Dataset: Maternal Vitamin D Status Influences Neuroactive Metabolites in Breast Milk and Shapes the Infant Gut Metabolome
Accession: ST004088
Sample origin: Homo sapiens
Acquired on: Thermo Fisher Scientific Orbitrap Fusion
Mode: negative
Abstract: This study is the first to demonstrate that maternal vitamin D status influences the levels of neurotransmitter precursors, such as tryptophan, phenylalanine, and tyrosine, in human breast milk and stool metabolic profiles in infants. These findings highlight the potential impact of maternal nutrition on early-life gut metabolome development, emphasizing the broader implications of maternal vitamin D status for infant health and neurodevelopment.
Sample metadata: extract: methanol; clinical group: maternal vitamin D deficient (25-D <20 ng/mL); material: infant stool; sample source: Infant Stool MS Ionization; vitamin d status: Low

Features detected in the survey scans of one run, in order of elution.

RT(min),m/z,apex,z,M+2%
1.97,212.9209,1.2e5,-,-
1.97,229.0596,6.5e4,-,-
1.97,396.9821,4.4e4,-,-
1.97,294.8665,3.0e4,-,-
1.97,600.7796,2.1e4,-,-
1.98,298.8802,9.8e4,1,9
1.98,382.8415,9.5e4,-,-
1.98,532.7927,8.0e4,1,40
1.98,196.9470,7.5e4,-,-
1.98,264.9345,5.0e4,-,-
1.98,559.0349,5.0e4,1,-
1.98,403.8486,5.0e4,-,-
1.98,632.7275,4.0e4,-,-
1.98,432.8571,3.9e4,-,-
1.98,278.8927,2.6e4,-,-
1.98,213.0857,2.5e4,-,-
1.98,358.8509,2.3e4,-,-
1.98,634.7258,2.1e4,-,-
1.98,618.7518,2.1e4,-,-
1.99,448.8310,1.2e5,1,28
1.99,616.7535,4.2e4,-,-
1.99,222.0496,2.6e4,-,-
1.99,313.0209,2.4e4,-,-
2.00,548.7667,9.3e4,1,46
2.00,130.9576,8.5e4,-,-
2.00,348.8954,5.2e4,-,-
2.00,480.9438,3.2e4,-,-
2.00,381.0082,2.3e4,-,-
2.00,393.1103,2.1e4,-,-
2.00,381.8468,2.1e4,-,-
2.01,238.0236,5.7e4,1,-
2.01,392.1157,4.3e4,-,-
2.01,145.0982,3.7e4,-,-
2.01,516.8187,3.6e4,-,-
2.01,642.9963,2.5e4,-,-
2.01,543.0616,2.4e4,-,-
2.01,297.8855,2.2e4,-,-
2.02,475.0738,1.2e5,-,-
2.02,172.9494,3.4e4,-,-
2.03,216.9392,1.4e5,1,8
2.03,200.9654,3.6e4,-,-
2.05,194.1034,5.0e4,-,-
2.05,224.0776,2.6e4,-,-
2.05,246.9785,2.1e4,-,-
2.06,126.9439,2.5e4,-,-
2.07,397.1462,3.8e4,1,-
2.08,222.0983,3.6e4,-,-
2.08,317.1464,2.5e4,-,-
2.08,201.1358,2.3e4,-,-
2.09,131.0713,6.9e4,1,-
2.09,253.1194,2.8e4,-,-
2.09,464.1998,2.6e4,-,-
2.09,158.0823,1.1e5,-,-
2.09,206.1033,5.2e4,1,-
2.10,243.0389,1.2e5,1,6
2.10,432.2099,6.4e4,-,-
2.10,227.1149,4.6e4,1,-
2.10,205.0829,3.2e4,-,-
2.10,299.0883,3.2e4,-,-
2.11,129.0557,8.1e4,-,-
2.11,203.1036,5.1e4,1,-
2.11,271.1049,5.0e4,1,-
2.11,202.0210,4.3e4,-,-
2.11,172.0227,3.8e4,-,-
2.11,257.0546,2.8e4,-,-
2.11,251.1150,2.1e4,-,-
2.12,187.9967,8.3e4,-,-
2.12,233.9706,3.0e4,-,-
2.12,103.0512,2.7e4,-,-
2.13,299.1359,4.1e4,1,-
2.14,125.0468,6.8e4,-,-
2.14,145.0618,2.8e4,-,-
2.14,302.0759,2.7e4,1,-
2.14,186.0384,2.5e4,-,-
2.15,276.0050,2.3e4,-,-
2.15,291.9999,2.1e4,-,-
2.16,175.0724,3.4e4,-,-
2.16,247.0338,2.1e4,-,-
2.17,341.9899,6.9e4,-,-
2.17,261.0495,3.1e4,-,-
2.17,146.0570,2.6e4,-,-
2.17,202.0125,1.1e5,-,-
2.17,267.0060,2.7e4,-,-
2.17,148.0614,2.4e4,-,-
2.17,260.1252,2.2e4,-,-
2.18,155.0462,6.5e4,-,-
2.18,353.1562,5.2e4,1,-
2.18,268.1039,4.4e4,-,-
2.18,239.0166,4.2e4,-,-
2.18,187.1088,3.8e4,-,-
2.18,277.9730,2.8e4,-,-
2.18,432.1657,2.5e4,-,-
2.18,281.0215,2.5e4,-,-
2.18,289.0444,2.1e4,-,-
2.19,321.0150,3.2e4,-,-
2.20,244.0939,7.6e4,1,-
2.20,309.0229,3.6e4,-,-
2.20,286.9780,3.4e4,-,-
2.20,207.9687,3.3e4,-,-
2.20,260.0332,3.1e4,-,-
2.20,309.0164,3.1e4,-,-
2.20,420.9994,2.7e4,-,-
2.20,225.0547,2.2e4,-,-
2.21,131.0825,1.3e5,-,-
2.21,225.0680,2.1e4,-,-
2.22,285.1021,4.8e4,-,-
2.22,143.0349,1.1e5,-,-
2.23,152.0829,8.3e4,1,-
2.23,459.1404,3.7e4,-,-
2.24,223.9328,3.6e4,-,-
2.24,299.1030,2.2e4,-,-
2.25,225.0550,2.8e4,-,-
2.25,263.1079,2.2e4,-,-
2.25,124.0045,2.0e4,-,-
2.26,383.0434,1.4e5,1,8
2.26,125.0106,6.0e4,-,-
2.26,311.1289,2.7e4,-,-
2.27,130.0621,8.2e4,-,-
2.27,358.1352,2.7e4,-,-
2.27,125.0067,2.3e4,-,-
2.27,351.0255,2.1e4,-,-
2.28,227.0656,7.2e4,-,-
2.28,352.0995,2.1e4,-,-
2.29,126.0031,1.3e5,-,-
2.29,102.0559,4.9e4,-,-
2.29,387.1194,3.3e4,-,-
2.30,269.0515,9.7e4,-,-
2.30,215.0328,8.9e4,1,-
2.30,349.1613,7.3e4,-,-
2.30,300.1299,3.7e4,-,-
2.30,306.0863,3.4e4,-,-
2.30,225.0685,3.2e4,-,-
2.30,214.0027,3.0e4,-,-
2.30,179.0608,2.8e4,-,-
2.30,267.0359,2.8e4,-,-
2.30,159.0299,2.5e4,-,-
2.30,175.0248,2.5e4,-,-
2.30,397.1284,2.4e4,-,-
2.31,354.1515,1.2e5,1,-
2.32,328.1247,3.1e4,-,-
2.32,409.1574,2.7e4,-,-
2.32,179.0513,2.2e4,-,-
2.33,480.1836,1.0e5,1,-
2.33,364.0916,5.0e4,1,-
2.33,466.1237,4.9e4,1,-
2.33,343.1619,3.8e4,1,-
2.33,379.0206,2.8e4,-,-
2.33,411.0747,2.5e4,-,-
2.33,488.1623,2.3e4,-,-
2.33,438.0922,2.1e4,-,-
2.33,442.1678,9.8e4,1,10
2.33,164.0387,7.6e4,-,-
2.33,412.0308,7.4e4,1,-
2.33,268.0862,3.0e4,-,-
2.33,425.1413,2.9e4,-,-
2.33,334.0812,2.1e4,-,-
2.35,269.0879,4.4e4,-,-
2.35,131.0349,1.0e5,-,-
2.35,221.0304,3.3e4,-,-
2.35,217.0298,3.1e4,-,-
2.35,380.1672,2.4e4,-,-
2.36,501.1939,2.4e4,-,-
2.36,460.1673,2.1e4,-,-
2.37,359.1193,8.5e4,-,-
2.37,227.0772,6.7e4,-,-
2.38,239.0773,1.1e5,-,-
2.38,151.0612,7.8e4,-,-
2.38,294.1195,6.0e4,1,-
2.39,325.1250,1.2e5,1,-
2.39,507.1503,8.7e4,-,-
2.39,197.0667,5.1e4,-,-
2.39,267.0837,4.7e4,-,-
2.39,245.0779,4.7e4,-,-
2.39,529.1889,3.8e4,1,-
2.39,285.0828,2.2e4,-,-
2.40,368.1389,3.9e4,-,-
2.40,472.1309,3.2e4,1,-
2.40,162.0489,2.2e4,-,-
2.40,388.1176,2.1e4,1,-
2.40,245.1143,2.0e4,-,-
2.43,382.1353,1.3e5,1,-
2.43,385.1284,4.2e4,-,-
2.44,479.1189,9.6e4,1,-
2.44,351.1518,6.1e4,-,-
2.44,395.1781,4.5e4,1,-
2.44,347.0928,2.4e4,-,-
2.45,193.0354,1.0e5,-,-
2.45,353.1199,7.1e4,1,-
2.45,346.1003,5.6e4,1,-
2.45,483.1945,4.0e4,-,-
2.46,157.0367,3.6e4,-,-
2.46,266.0965,2.5e4,-,-
2.47,256.0595,1.3e5,1,29
2.47,335.1458,8.8e4,-,-
2.47,338.0184,8.8e4,-,-
2.47,549.1676,5.5e4,1,-
2.47,345.1031,2.6e4,-,-
2.47,347.0306,2.1e4,-,-
2.48,356.1195,1.3e5,1,-
2.48,341.1086,8.6e4,-,-
2.48,264.0727,8.6e4,1,27
2.48,160.0616,7.0e4,1,-
2.48,142.0509,4.9e4,-,-
2.48,590.1935,2.7e4,1,-
2.48,394.1829,2.6e4,-,-
2.49,357.1036,6.0e4,-,-
2.49,173.0931,4.5e4,-,-
2.49,100.0403,3.3e4,-,-
2.50,441.1726,4.9e4,-,-
2.50,305.0990,4.4e4,-,-
2.50,137.0356,3.6e4,-,-
2.51,147.0299,3.1e4,-,-
2.52,143.0462,3.7e4,-,-
2.52,279.0834,3.3e4,-,-
2.52,453.0576,2.7e4,-,-
2.52,266.0796,2.7e4,-,-
2.54,233.0779,1.4e5,1,-
2.54,612.1812,2.3e4,-,-
2.55,329.1088,2.5e4,-,-
2.55,577.1619,4.4e4,1,-
2.55,415.1093,2.3e4,-,-
2.58,207.0510,9.9e4,1,-
2.58,370.1352,9.0e4,1,-
2.58,634.2199,2.7e4,1,-
2.58,469.1676,3.6e4,-,-
2.59,147.0662,8.1e4,-,-
2.60,268.1039,8.7e4,-,-
2.60,299.0983,8.4e4,-,-
2.60,315.1297,2.9e4,-,-
2.61,255.0723,6.1e4,1,-
2.61,195.0874,2.4e4,-,-
2.63,275.0774,5.2e4,1,-
2.63,339.0929,3.2e4,-,-
2.63,193.0717,2.6e4,-,-
2.64,241.0930,1.4e5,1,7
2.64,201.0536,6.8e4,-,-
2.64,531.1571,2.8e4,1,48
2.64,165.0728,2.3e4,-,-
2.64,203.0505,2.2e4,-,-
2.65,373.1349,1.0e5,-,-
2.65,323.0982,5.1e4,-,-
2.65,563.1826,4.8e4,1,-
2.65,282.1558,4.7e4,-,-
2.65,253.0930,4.3e4,-,-
2.65,337.1615,4.0e4,-,-
2.65,185.0455,3.4e4,-,-
2.65,401.1299,3.4e4,1,-
2.65,523.1439,3.0e4,-,-
2.65,165.0814,3.0e4,-,-
2.65,311.0983,2.5e4,-,-
2.65,528.1938,2.4e4,-,-
2.65,285.1192,2.2e4,-,-
2.65,503.1620,2.1e4,-,-
2.66,293.0879,9.6e4,-,-
2.66,349.1613,9.4e4,-,-
2.66,633.2245,6.2e4,-,-
2.66,187.1088,6.0e4,-,-
2.66,295.1033,5.3e4,1,-
2.66,327.1295,5.0e4,1,-
2.66,385.0986,5.0e4,1,-
2.66,363.1406,4.2e4,1,-
2.66,366.1403,3.7e4,-,-
2.66,215.1037,2.9e4,-,-
2.66,406.1830,2.9e4,-,-
2.66,343.1243,2.5e4,-,-
2.66,212.0676,2.3e4,-,-
2.66,223.0823,2.1e4,-,-
2.66,265.0931,2.1e4,-,-
2.66,146.0822,2.1e4,-,-
2.67,127.0400,8.1e4,1,-
2.67,221.0667,6.0e4,1,-
2.67,413.1494,4.5e4,1,-
2.67,103.0400,3.3e4,-,-
2.67,307.1034,2.4e4,-,-
2.67,351.0930,2.3e4,-,-
2.68,407.1670,3.7e4,1,-
2.68,489.1463,2.2e4,-,-
2.68,335.0671,2.0e4,-,-
2.69,290.0704,2.0e4,-,-
2.70,243.0623,5.0e4,-,-
2.70,133.0506,2.4e4,-,-
2.71,280.1038,7.9e4,-,-
2.71,605.1024,6.5e4,1,-
2.71,340.1245,4.8e4,1,-
2.71,291.0834,2.1e4,-,-
2.71,305.1353,2.2e4,-,-
2.73,623.2037,2.4e4,1,-
2.74,387.1336,3.3e4,-,-
2.74,398.0515,3.1e4,-,-
2.74,491.1619,2.8e4,1,-
2.75,129.0193,2.7e4,-,-
2.75,356.1195,9.9e4,-,-
2.75,201.0536,3.3e4,-,-
2.76,439.0781,2.5e4,-,-
2.77,331.1244,3.1e4,-,-
2.77,345.1035,2.8e4,-,-
2.77,439.0418,2.5e4,-,-
2.77,301.1142,2.3e4,-,-
2.77,382.0202,2.3e4,-,-
2.78,384.0358,4.0e4,-,-
2.78,383.9994,2.1e4,-,-
2.78,185.0567,2.4e4,-,-
2.79,384.0722,3.0e4,-,-
2.79,136.0332,2.4e4,-,-
2.79,398.0151,2.4e4,-,-
2.80,327.0931,6.9e4,1,-
2.80,263.9576,6.5e4,-,-
2.81,105.0193,8.9e4,-,-
2.81,264.9657,5.3e4,-,-
2.81,103.0512,3.6e4,-,-
2.81,288.9882,2.3e4,-,-
2.81,314.1278,2.3e4,-,-
2.82,253.0566,2.4e4,-,-
2.83,146.0571,7.5e4,-,-
2.84,410.1527,3.1e4,-,-
2.84,294.0845,2.7e4,-,-
2.84,247.0936,2.1e4,-,-
2.86,111.0199,7.8e4,-,-
2.86,382.0565,3.0e4,-,-
2.87,114.9340,4.8e4,-,-
2.87,148.0437,2.7e4,-,-
2.87,517.1412,6.0e4,1,-
2.87,236.0776,4.5e4,-,-
2.88,117.9286,1.2e5,-,-
2.88,278.9811,2.2e4,-,-
2.89,191.0561,3.5e4,-,-
2.89,222.0442,2.5e4,-,-
2.90,380.0408,4.7e4,-,-
2.90,277.9730,4.1e4,-,-
2.91,307.1511,3.0e4,-,-
2.91,115.9207,3.0e4,-,-
2.91,265.0018,2.3e4,-,-
2.92,263.9939,9.7e4,-,-
2.92,118.9268,3.1e4,-,-
2.93,128.9595,3.3e4,-,-
2.94,201.0537,2.5e4,-,-
2.95,175.0248,2.3e4,-,-
2.97,261.9782,1.4e5,1,-
2.97,396.1145,1.4e5,1,-
2.97,307.9836,6.3e4,-,-
2.97,161.0456,6.3e4,-,-
2.97,396.0358,3.0e4,-,-
2.98,237.0616,8.0e4,-,-
3.00,174.9561,2.8e4,-,-
3.00,158.9786,3.1e4,-,-
3.02,285.1092,6.5e4,-,-
3.03,398.1301,2.8e4,-,-
3.04,207.0510,9.9e4,1,-
3.04,173.0568,3.9e4,-,-
3.06,275.9573,4.6e4,-,-
3.06,276.9656,2.7e4,-,-
3.06,527.0945,2.1e4,-,-
3.09,529.1888,3.1e4,-,-
3.09,474.1465,2.4e4,-,-
3.10,309.0967,2.7e4,-,-
3.10,117.9286,8.2e4,-,-
3.10,258.0385,4.9e4,-,-
3.10,251.0773,3.2e4,-,-
3.10,539.0581,2.5e4,1,-
3.10,541.0737,2.4e4,-,-
3.11,392.0598,7.0e4,1,-
3.11,308.0877,5.4e4,-,-
3.11,488.1620,2.9e4,1,-
3.11,409.0262,2.2e4,-,-
3.11,433.1132,2.1e4,-,-
3.12,236.0234,2.3e4,-,-
3.14,361.0098,1.4e5,1,-
3.14,182.0128,9.6e4,1,-
3.14,117.9286,7.4e4,-,-
3.14,376.0858,3.1e4,-,-
3.14,170.0458,2.6e4,-,-
3.14,634.2196,2.3e4,1,-
3.14,309.6211,2.2e4,-,-
3.14,376.0733,2.1e4,-,-
3.14,616.1726,2.1e4,1,-
3.15,111.0199,8.9e4,-,-
3.15,290.0882,5.9e4,1,-
3.15,525.0788,3.7e4,-,-
3.16,306.0831,4.5e4,2,-
3.16,410.0235,2.0e4,-,-
3.17,117.9286,8.0e4,-,-
3.17,167.9972,3.1e4,-,-
3.17,308.1121,2.2e4,-,-
3.17,253.0501,4.3e4,-,-
3.18,145.0506,5.5e4,-,-
3.19,398.0937,4.2e4,-,-
3.20,442.1201,2.6e4,-,-
3.20,129.0557,7.6e4,-,-
3.22,145.9308,4.3e4,-,-
3.22,234.0255,3.4e4,1,-
3.22,231.9315,2.1e4,-,-
3.23,272.0447,4.8e4,1,-
3.23,196.0285,3.1e4,-,-
3.24,207.9312,4.6e4,-,-
3.24,190.9284,3.4e4,-,-
3.25,117.9286,7.7e4,-,-
3.25,308.0716,2.3e4,-,-
3.25,146.9386,2.1e4,-,-
3.26,163.0612,1.1e5,-,-
3.26,131.0713,6.4e4,-,-
